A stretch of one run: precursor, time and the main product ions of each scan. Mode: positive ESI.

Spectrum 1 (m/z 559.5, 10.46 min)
227.0,227
294.9,81
362.9,93
420.9,70
422.9,78
425.9,89
556.6,78
559.1,76
559.4,266
559.5,999

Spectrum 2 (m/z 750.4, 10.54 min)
653.4,18
693.4,52
694.4,26
695.4,51
709.5,999
710.5,566
711.5,421
712.5,178
713.5,55
750.5,27

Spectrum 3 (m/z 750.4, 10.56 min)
227.0,14
693.4,26
695.4,18
709.5,999
710.5,379
711.5,455
712.5,145
713.5,34
750.5,28

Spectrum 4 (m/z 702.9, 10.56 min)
159.0,322
227.0,999
228.0,81
345.2,86
363.0,378
431.0,928
432.0,140
499.0,314
500.0,82
567.0,138

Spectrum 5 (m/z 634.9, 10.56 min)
159.0,379
227.0,999
228.0,92
295.0,71
363.0,524
364.0,108
431.0,418
432.0,90
499.0,90
634.5,69

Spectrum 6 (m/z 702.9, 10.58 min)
159.0,237
226.9,599
294.9,99
362.9,320
430.9,999
431.9,81
432.9,67
498.9,223
566.9,186
634.9,76

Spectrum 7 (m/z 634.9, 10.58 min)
159.0,586
227.0,926
228.0,124
294.9,126
362.9,999
363.9,139
430.9,896
498.9,101
499.9,116
634.9,114

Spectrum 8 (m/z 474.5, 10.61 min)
173.1,55
201.0,71
227.0,120
363.0,59
406.3,75
471.4,123
472.2,77
472.6,155
474.3,59
474.6,999

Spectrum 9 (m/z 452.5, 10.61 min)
116.1,61
159.0,65
228.3,101
229.0,74
235.0,55
256.3,120
312.4,80
319.0,67
386.3,58
452.6,999

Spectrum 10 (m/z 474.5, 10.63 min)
172.1,40
227.0,47
246.2,43
271.0,57
441.3,41
471.5,42
472.6,65
474.2,50
474.6,999
474.7,42

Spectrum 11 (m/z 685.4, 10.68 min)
227.0,132
233.2,64
235.2,65
297.0,64
371.2,67
496.8,81
619.5,65
627.5,70
685.4,92
685.5,999

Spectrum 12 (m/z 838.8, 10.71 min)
227.0,999
228.0,109
363.0,315
431.0,665
432.0,95
499.0,143
567.0,258
702.9,399
770.9,189
838.9,119

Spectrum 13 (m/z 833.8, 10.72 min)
154.0,120
159.0,227
227.0,999
363.0,287
431.0,212
432.0,111
499.0,150
567.0,298
635.0,141
702.9,313

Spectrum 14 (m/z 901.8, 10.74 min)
159.0,245
227.0,999
227.9,155
294.9,145
566.9,158
634.9,192
702.9,264
770.8,337
838.8,147
898.7,177

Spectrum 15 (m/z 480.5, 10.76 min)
159.0,34
226.9,44
256.3,40
257.3,36
328.4,37
420.0,34
443.3,37
478.9,34
480.5,999
480.6,38

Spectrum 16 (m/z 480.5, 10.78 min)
172.1,44
227.0,42
229.2,41
256.3,46
269.3,43
283.3,36
349.4,42
441.3,129
478.9,50
480.5,999

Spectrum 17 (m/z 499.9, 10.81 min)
91.0,73
159.0,502
161.0,62
227.0,999
228.0,75
295.0,117
363.0,255
431.0,129
496.6,126
497.6,65

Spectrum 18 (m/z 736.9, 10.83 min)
159.0,203
227.0,999
363.0,280
431.0,516
499.0,242
566.9,270
634.9,106
635.9,99
702.9,134
734.9,106

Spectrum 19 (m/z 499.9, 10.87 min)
49.0,58
159.0,296
177.0,70
227.0,999
268.0,54
362.9,286
430.9,79
496.6,313
497.8,72
499.8,54

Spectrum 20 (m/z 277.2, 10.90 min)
165.1,57
172.0,55
212.0,62
213.5,67
254.1,54
256.1,74
275.1,128
277.1,70
277.1,335
277.2,999

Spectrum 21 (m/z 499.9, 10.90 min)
159.0,302
227.0,999
228.0,68
294.9,76
362.9,106
425.1,42
430.9,67
495.6,56
496.6,118
497.6,71

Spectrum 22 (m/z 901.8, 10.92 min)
159.0,186
227.0,999
228.0,162
362.9,233
430.9,473
498.9,204
549.3,127
566.9,166
702.9,237
838.8,146

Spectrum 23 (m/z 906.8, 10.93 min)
159.0,154
226.9,999
294.9,224
362.9,411
430.9,323
498.9,105
566.9,118
634.9,340
702.9,207
770.8,263

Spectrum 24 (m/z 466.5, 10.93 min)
114.1,35
155.0,32
159.0,56
214.3,35
226.9,126
242.3,38
294.9,48
310.8,35
362.9,44
466.5,999

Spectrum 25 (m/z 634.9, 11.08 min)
159.0,379
227.0,999
228.0,52
294.9,64
362.9,649
430.9,548
431.9,52
498.9,169
566.9,98
567.9,60

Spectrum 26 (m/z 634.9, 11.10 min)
159.0,727
161.0,77
227.0,999
228.0,70
294.9,64
362.9,672
363.9,78
430.9,521
431.9,100
498.9,143

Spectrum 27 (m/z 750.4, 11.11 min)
362.9,193
430.9,137
494.6,145
709.4,999
710.4,411
711.4,369
712.4,365
746.8,163
747.9,167
750.4,125

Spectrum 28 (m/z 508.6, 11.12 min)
227.0,58
256.3,87
256.3,30
284.3,64
285.3,31
371.2,44
506.5,44
508.5,899
508.6,999
508.7,39

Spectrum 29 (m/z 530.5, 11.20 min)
159.0,28
227.0,102
228.0,9
294.9,14
362.9,26
393.9,8
430.9,43
499.1,9
528.5,26
530.5,999

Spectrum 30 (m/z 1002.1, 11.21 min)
159.0,113
226.9,277
235.1,65
270.3,74
430.9,179
494.6,999
495.6,337
496.6,120
544.9,65
998.7,64

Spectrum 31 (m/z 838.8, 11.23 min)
159.0,147
227.0,999
228.0,99
294.9,106
362.9,288
430.9,352
498.9,126
566.9,412
634.9,155
702.9,412

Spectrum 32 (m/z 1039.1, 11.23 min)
216.9,117
227.0,596
362.9,385
430.9,364
508.6,131
530.5,999
531.5,498
770.9,269
838.8,150
906.8,361

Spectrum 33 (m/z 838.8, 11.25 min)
159.0,217
227.0,999
362.9,151
430.9,176
498.9,71
566.9,241
567.9,113
634.9,71
702.9,292
770.9,75

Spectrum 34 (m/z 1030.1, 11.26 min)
227.0,333
362.9,110
430.9,101
494.6,118
508.5,163
522.6,999
523.6,619
523.6,161
860.3,99
1027.8,118

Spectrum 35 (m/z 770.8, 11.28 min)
159.0,189
227.0,999
263.2,79
295.0,76
363.0,304
431.0,456
499.0,622
500.0,74
567.0,327
635.0,293

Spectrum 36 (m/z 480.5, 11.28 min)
199.2,44
228.3,47
256.3,59
277.0,47
353.1,56
409.3,51
413.2,49
477.6,51
478.5,64
480.6,999

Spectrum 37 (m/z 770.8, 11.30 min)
159.0,267
227.0,999
228.0,68
263.2,86
363.0,198
431.0,233
499.0,263
500.0,78
567.0,164
635.0,195

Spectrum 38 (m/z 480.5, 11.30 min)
163.9,61
227.0,112
228.3,57
250.5,54
254.3,59
277.9,55
439.2,69
477.3,67
480.4,101
480.6,999

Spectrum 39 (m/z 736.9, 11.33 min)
159.0,150
227.0,999
258.8,110
324.9,108
362.9,351
430.9,447
498.9,329
634.9,153
702.8,93
732.9,95

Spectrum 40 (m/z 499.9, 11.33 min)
159.0,220
162.9,42
227.0,999
229.0,41
294.9,46
320.9,31
362.9,193
430.9,97
496.6,107
497.6,89

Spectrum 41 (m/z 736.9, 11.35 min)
159.0,227
205.2,102
227.0,999
228.0,107
294.9,104
362.9,350
430.9,304
494.6,102
566.9,334
635.9,125

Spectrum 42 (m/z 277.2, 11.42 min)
106.0,67
180.0,84
208.1,79
236.1,85
238.1,65
254.1,103
275.1,70
277.1,65
277.1,408
277.2,999

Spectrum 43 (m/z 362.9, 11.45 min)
54.3,33
159.0,590
160.0,54
212.7,28
227.0,999
229.0,27
361.1,36
361.2,37
361.2,32
363.0,29

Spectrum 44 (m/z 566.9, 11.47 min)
159.0,572
227.0,999
228.0,93
294.9,379
362.9,560
430.9,468
432.9,76
530.5,137
566.6,91
566.9,91

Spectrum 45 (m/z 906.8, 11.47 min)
159.0,181
227.0,999
294.9,165
362.9,346
430.9,254
566.9,104
634.9,247
636.9,80
702.9,181
770.9,248

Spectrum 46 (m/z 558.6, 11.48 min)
159.0,92
216.9,138
226.3,84
226.9,253
258.1,84
362.9,92
420.9,101
556.4,86
556.5,124
558.6,999

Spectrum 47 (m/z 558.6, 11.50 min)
159.0,29
226.9,111
294.9,31
352.9,37
420.9,58
511.5,30
555.8,70
556.3,32
556.5,73
558.6,999

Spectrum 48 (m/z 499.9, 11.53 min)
81.7,46
91.0,68
159.0,336
227.0,999
294.9,78
362.9,284
430.9,54
431.9,47
496.6,157
497.6,75

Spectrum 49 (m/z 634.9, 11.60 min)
159.0,543
227.0,999
228.0,123
294.9,226
362.9,590
430.9,754
431.9,95
432.9,127
498.9,207
536.6,164

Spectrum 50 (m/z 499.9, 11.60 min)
83.6,50
159.0,364
227.0,999
228.0,97
294.9,53
362.9,312
430.9,79
495.6,66
496.6,273
497.6,52

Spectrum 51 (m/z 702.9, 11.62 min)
159.0,181
227.0,555
228.0,37
294.9,75
362.9,383
430.9,999
431.9,120
498.9,287
566.9,127
634.9,64

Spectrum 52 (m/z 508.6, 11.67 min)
225.1,64
227.0,116
256.3,62
352.8,68
369.9,55
478.6,59
506.5,126
506.6,87
508.6,999
508.7,73

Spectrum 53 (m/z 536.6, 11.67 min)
136.1,65
254.3,99
284.3,105
286.3,69
492.5,75
504.8,72
517.4,63
533.6,64
534.6,138
536.6,999

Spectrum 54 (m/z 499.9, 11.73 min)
91.0,131
132.6,69
159.0,276
209.0,62
227.0,999
294.9,115
362.9,305
430.9,119
496.6,125
496.8,62

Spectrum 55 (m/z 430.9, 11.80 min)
159.0,255
227.0,999
228.0,104
309.3,78
311.3,224
361.3,64
392.1,66
394.3,72
431.2,70
431.3,111

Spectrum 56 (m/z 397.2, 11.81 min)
119.1,108
159.0,123
185.0,84
235.1,93
281.9,88
328.2,86
329.2,999
330.2,384
397.3,127
397.3,144

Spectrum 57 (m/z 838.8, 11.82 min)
159.0,240
227.0,999
228.0,138
363.0,207
431.0,290
567.0,277
568.0,125
585.5,127
635.0,173
702.9,220

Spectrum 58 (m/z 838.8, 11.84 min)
159.0,212
227.0,999
291.2,94
295.0,113
363.0,243
431.0,230
499.0,226
567.0,523
634.9,301
703.0,353

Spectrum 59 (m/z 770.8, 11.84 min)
159.0,337
227.0,999
228.0,92
295.0,76
363.0,328
431.0,485
499.0,334
567.0,262
635.0,144
770.9,137

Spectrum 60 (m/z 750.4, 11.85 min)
227.0,112
685.5,46
693.4,70
709.5,999
710.5,501
711.5,606
711.6,50
712.5,318
746.9,52
750.5,48

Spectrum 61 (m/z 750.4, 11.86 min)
227.0,34
693.3,24
694.3,18
709.4,999
710.4,574
711.4,577
712.4,245
713.4,39
747.9,17
750.4,36

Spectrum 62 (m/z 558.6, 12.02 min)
159.0,220
216.9,127
218.9,87
227.0,249
279.2,87
352.9,152
385.9,95
516.5,87
556.5,91
558.6,999

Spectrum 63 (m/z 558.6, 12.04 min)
128.8,94
159.0,101
162.9,98
221.0,94
226.9,359
354.9,131
517.5,94
518.5,94
555.8,107
558.6,999

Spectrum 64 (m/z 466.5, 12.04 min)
88.3,108
158.1,106
226.9,235
238.3,96
243.2,104
362.9,143
464.5,116
466.3,90
466.5,999
466.5,607

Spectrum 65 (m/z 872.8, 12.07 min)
227.0,999
362.9,300
430.9,265
498.9,233
566.9,113
830.3,300
834.3,117
838.8,130
869.7,109
872.6,124

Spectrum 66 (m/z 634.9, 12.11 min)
159.0,588
227.0,889
228.0,141
294.9,106
362.9,999
363.9,160
430.9,753
431.9,90
432.9,128
566.9,87

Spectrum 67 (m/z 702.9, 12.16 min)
159.0,246
227.0,729
345.2,61
362.9,312
430.9,999
431.9,66
432.9,57
498.9,250
566.9,181
634.9,72

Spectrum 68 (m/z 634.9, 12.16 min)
159.0,606
227.0,999
234.1,111
362.9,790
430.9,962
431.9,179
498.9,107
566.9,159
632.4,102
635.2,207

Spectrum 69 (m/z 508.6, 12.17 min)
188.1,104
226.9,134
294.9,110
307.2,97
371.2,144
437.2,95
469.3,197
505.4,97
508.3,128
508.6,999

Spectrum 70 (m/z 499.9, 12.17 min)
159.0,214
160.0,69
227.0,999
228.0,88
294.9,117
362.9,202
430.9,138
496.6,211
497.6,119
498.3,65

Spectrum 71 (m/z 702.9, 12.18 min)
159.0,247
227.0,690
295.0,183
345.2,96
363.0,294
431.0,999
432.0,150
499.0,236
567.0,230
634.9,112

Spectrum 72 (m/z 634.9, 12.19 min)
159.0,771
227.0,999
295.0,143
363.0,978
364.0,172
431.0,639
482.6,82
499.0,279
567.0,86
634.9,139

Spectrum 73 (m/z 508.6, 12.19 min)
61.8,67
149.2,65
244.0,110
271.9,64
285.3,85
398.8,62
437.2,78
441.3,98
506.6,71
508.6,999

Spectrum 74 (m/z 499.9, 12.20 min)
62.0,68
91.0,101
159.0,185
227.0,999
228.0,196
363.0,175
431.0,111
434.9,76
496.6,198
497.6,85

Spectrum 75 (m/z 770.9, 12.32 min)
159.0,435
223.5,140
227.0,999
363.0,293
431.0,469
499.0,456
500.0,144
567.0,273
635.0,165
770.7,115

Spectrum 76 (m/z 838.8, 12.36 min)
159.0,153
226.9,999
228.0,138
362.9,159
430.9,241
498.9,109
566.9,277
634.9,95
702.9,233
770.9,120

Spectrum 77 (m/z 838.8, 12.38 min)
159.0,136
227.0,999
228.0,101
362.9,226
430.9,184
498.9,118
566.9,276
634.9,101
702.9,220
770.9,70

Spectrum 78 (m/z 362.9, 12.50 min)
91.0,55
159.0,879
161.0,41
227.0,999
227.0,58
228.0,52
263.1,35
361.2,34
363.0,34
363.2,40

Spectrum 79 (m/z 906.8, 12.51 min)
159.0,240
227.0,921
294.9,251
362.9,999
430.9,897
432.9,271
498.9,256
634.9,355
770.9,314
906.8,282

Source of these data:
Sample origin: Cyanobacteria
Instrument: maXis
Preparation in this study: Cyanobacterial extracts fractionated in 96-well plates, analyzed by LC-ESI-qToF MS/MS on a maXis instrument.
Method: LC-ESI-qToF MS/MS, maXis
Title: Cyanobacteria
